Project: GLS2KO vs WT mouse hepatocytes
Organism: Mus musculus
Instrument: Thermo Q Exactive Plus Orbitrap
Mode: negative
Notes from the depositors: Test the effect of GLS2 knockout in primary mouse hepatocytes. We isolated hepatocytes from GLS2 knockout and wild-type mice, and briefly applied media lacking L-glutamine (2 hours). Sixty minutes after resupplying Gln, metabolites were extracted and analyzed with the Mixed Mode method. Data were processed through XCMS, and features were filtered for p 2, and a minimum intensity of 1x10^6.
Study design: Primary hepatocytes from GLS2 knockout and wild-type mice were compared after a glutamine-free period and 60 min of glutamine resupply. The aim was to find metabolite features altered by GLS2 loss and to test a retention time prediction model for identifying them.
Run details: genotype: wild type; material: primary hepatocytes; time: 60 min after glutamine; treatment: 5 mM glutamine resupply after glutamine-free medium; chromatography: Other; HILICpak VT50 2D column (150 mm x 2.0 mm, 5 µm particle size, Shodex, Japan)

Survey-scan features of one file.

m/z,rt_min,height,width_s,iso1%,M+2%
74.942,57.47,9.6e4,7,-,-
371.200,57.47,4.3e4,7,-,-
127.052,57.49,2.1e5,4,-,-
126.557,57.49,7.5e4,5,-,-
127.254,57.49,4.6e4,4,-,-
188.906,57.53,2.8e5,226,-,-
69.009,57.53,2.4e5,64,2,-
92.025,57.53,1.4e5,31,-,-
302.993,57.53,1.1e5,75,-,-
126.953,57.53,6.9e4,6,-,-
99.050,57.57,5.2e4,6,-,-
127.255,57.57,5.0e4,3,-,-
119.035,57.60,3.0e5,36,5,-
83.025,57.60,2.3e5,35,-,-
72.993,57.60,2.1e5,10,-,-
112.986,57.60,1.8e5,10,-,-
96.960,57.60,1.6e5,31,-,-
165.019,57.60,1.1e5,71,-,-
98.849,57.60,6.1e4,6,-,-
74.025,57.60,4.4e4,25,-,-
99.050,57.63,9.2e4,6,-,-
127.602,57.63,7.7e4,6,-,-
75.075,57.63,7.0e4,6,-,-
76.012,57.66,1.4e5,5,-,-
126.885,57.67,1.1e5,4,-,-
126.925,57.70,1.0e5,5,-,-
126.556,57.70,5.8e4,19,-,-
433.990,57.70,5.2e4,72,-,-
126.952,57.72,8.0e4,11,-,-
161.046,57.72,4.7e4,204,-,-
72.993,57.73,2.2e5,11,-,-
126.885,57.73,1.2e5,12,-,-
187.109,57.73,6.9e4,56,6,-
100.004,57.73,5.0e4,84,-,-
100.961,57.73,4.8e4,3,-,-
126.925,57.76,1.1e5,9,-,-
89.024,57.78,1.2e5,33,-,-
126.926,57.78,7.5e4,8,-,-
126.214,57.79,7.4e4,12,-,-
126.885,57.81,1.1e5,6,-,-
